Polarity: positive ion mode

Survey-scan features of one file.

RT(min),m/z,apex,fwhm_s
14.94,536.515,9.5e1,11
14.94,548.511,7.6e1,5
14.94,630.593,3.3e1,11
14.94,519.461,2.1e1,9
14.94,156.993,1.9e1,5
14.94,601.575,1.4e1,5
14.95,550.532,7.2e1,3
14.95,578.562,7.0e1,3
14.95,523.503,3.6e1,4
14.95,117.959,1.9e1,4
14.96,508.478,6.2e1,4
14.96,519.473,2.4e1,9
14.97,560.518,6.5e1,5
14.98,496.484,7.7e1,5
14.98,662.678,3.2e1,5
14.98,609.602,2.6e1,7
14.98,687.640,2.0e1,3
14.98,585.518,1.1e1,5
14.98,494.464,5.4e1,4
14.98,634.626,5.2e1,4
14.98,100.011,5.0e1,9
14.98,619.609,2.4e1,6
14.98,114.019,2.4e1,5
14.98,637.644,2.3e1,4
14.99,140.998,7.8e1,4
14.99,443.320,1.6e1,3
14.99,712.669,1.5e1,3
14.99,125.987,1.1e1,6
15.00,564.552,7.3e1,5
15.00,668.621,2.6e1,7
15.01,520.485,7.3e1,5
15.01,620.625,5.7e1,4
15.01,541.529,3.3e1,4
15.01,659.655,1.8e1,3
15.02,622.629,5.8e1,5
15.02,482.479,5.6e1,6
15.02,605.581,2.9e1,11
15.02,569.568,2.5e1,4
15.02,670.612,1.8e1,3
15.02,188.982,1.2e1,5
15.03,484.485,4.4e1,7
15.03,154.972,2.7e1,5
15.03,101.965,1.5e1,4
15.04,311.251,2.2e1,5
15.04,598.417,2.0e1,4
15.04,137.970,3.3e1,3
15.04,545.469,2.3e1,4
15.05,510.501,8.2e1,8
15.05,138.980,5.1e1,6
15.05,100.954,2.1e1,4
15.05,661.593,1.5e1,4
15.06,534.503,8.8e1,9
15.06,578.567,7.7e1,6
15.06,110.018,5.8e1,22
15.06,480.456,5.3e1,5
15.06,624.630,4.7e1,6
15.06,558.498,3.9e1,5
15.06,691.668,1.4e1,5
15.06,149.930,8.1e0,6
15.07,539.542,4.8e1,5
15.07,551.539,4.7e1,14
15.07,535.499,3.9e1,4
15.07,114.015,2.9e1,16
15.07,146.982,2.4e1,4
15.07,313.897,2.1e1,5
15.07,185.997,1.7e1,4
15.08,564.543,8.4e1,3
15.08,572.528,3.8e1,7
15.09,576.555,9.1e1,4
15.09,608.619,5.2e1,5
15.09,664.664,3.6e1,6
15.09,547.511,3.2e1,4
15.09,566.562,7.1e1,3
15.09,560.518,6.0e1,3
15.09,602.555,4.6e1,8
15.09,156.995,2.3e1,7
15.10,114.012,3.1e1,6
15.10,117.963,3.0e1,14
15.11,580.583,7.1e1,4
15.11,608.609,6.3e1,6
15.11,613.614,1.8e1,4
15.12,652.675,4.5e1,9
15.12,597.606,2.8e1,4
15.12,643.610,2.5e1,6
15.13,524.521,9.4e1,4
15.13,620.607,8.1e1,4
15.13,482.469,6.7e1,13
15.13,546.501,6.4e1,5
15.13,506.472,6.2e1,5
15.13,632.608,5.1e1,6
15.13,640.612,3.2e1,5
15.13,533.494,2.4e1,6
15.14,243.888,6.8e1,4
15.14,544.473,3.3e1,7
15.15,574.525,7.8e1,8
15.15,590.566,7.5e1,3
15.15,542.547,2.9e1,4
15.15,507.469,2.6e1,5
15.15,481.451,1.7e1,6
15.15,622.628,6.5e1,6
15.15,618.592,6.1e1,9
15.16,145.959,7.0e1,9
15.16,498.489,5.0e1,4
15.16,614.547,3.3e1,5
15.16,642.601,3.2e1,5
15.17,616.582,5.3e1,3
15.17,630.590,4.5e1,6
15.17,137.965,3.5e1,9
15.17,113.967,3.3e1,4
15.17,603.566,3.2e1,6
15.17,587.551,2.5e1,5
15.17,483.465,2.0e1,6
15.18,634.618,7.5e1,7
15.18,494.473,6.1e1,6
15.18,549.510,6.0e1,7
15.18,676.671,4.8e1,3
15.18,680.683,3.7e1,3
15.18,670.620,2.4e1,4
15.18,102.091,1.3e1,3
15.19,546.504,7.6e1,8
15.19,574.536,7.4e1,8
15.19,165.995,6.4e1,16
15.19,532.487,5.5e1,6
15.20,144.987,6.8e1,10
15.20,602.576,6.5e1,5
15.20,572.514,4.6e1,5
15.20,547.497,3.4e1,6
15.20,452.423,2.1e1,4
15.20,534.501,9.2e1,5
15.20,186.983,9.2e1,28
15.20,498.504,7.0e1,5
15.20,662.651,5.8e1,5
15.20,567.551,4.8e1,6
15.21,660.645,5.5e1,8
15.21,704.685,3.4e1,8
15.21,500.505,2.9e1,4
15.22,553.556,4.7e1,3
15.22,136.023,1.4e1,8
15.22,683.627,1.3e1,4
15.23,100.012,7.7e1,27
15.23,547.510,2.9e1,4
15.23,517.460,1.0e1,4
15.24,508.484,8.2e1,11
15.24,622.617,7.8e1,3
15.24,523.505,5.0e1,6
15.24,101.008,3.6e1,13
15.24,533.484,3.2e1,6
15.24,302.910,2.2e1,7
15.24,486.482,1.8e1,4
15.25,695.669,1.7e1,5
15.26,115.966,6.9e1,38
15.26,565.548,5.1e1,6
15.26,539.516,5.0e1,4
15.26,245.882,2.9e1,3
15.26,302.896,2.3e1,9
15.26,609.603,5.4e1,3
15.26,103.956,1.8e1,5
15.26,101.962,1.4e1,3
15.27,540.536,7.9e1,6
15.27,243.889,6.7e1,10
15.27,158.977,2.7e1,8
15.28,144.983,7.4e1,6
15.28,636.642,7.4e1,9
15.28,142.993,6.2e1,22
15.28,484.484,4.8e1,4
15.28,101.011,3.9e1,9
15.28,505.252,1.2e1,5
15.29,673.641,2.4e1,5
15.30,644.591,5.2e1,4
15.30,541.545,3.7e1,8
15.30,569.595,3.5e1,4
15.30,183.969,3.1e1,3
15.30,700.671,3.1e1,4
15.31,605.575,4.6e1,4
15.31,512.516,6.8e1,7
15.31,511.499,4.4e1,8
15.31,594.291,2.3e1,3
15.31,102.508,1.2e1,3
15.31,171.151,9.4e0,4
15.32,137.966,2.6e1,8
15.33,560.514,7.9e1,5
15.33,630.599,6.0e1,6
15.33,600.572,3.5e1,4
15.33,136.028,2.4e1,5
15.34,101.508,5.6e1,22
15.34,482.474,5.1e1,4
15.34,556.557,4.4e1,4
15.34,509.489,3.1e1,4
15.34,245.883,2.3e1,3
15.34,453.773,1.9e1,5
15.34,733.715,1.4e1,8
15.35,610.615,7.5e1,8
15.35,674.655,6.3e1,8
15.35,484.470,5.5e1,5
15.35,125.970,1.7e1,6
15.36,579.555,6.1e1,9
15.36,690.680,4.9e1,3
15.36,663.646,3.8e1,5
15.36,147.947,2.2e1,4
15.36,113.518,1.8e1,4
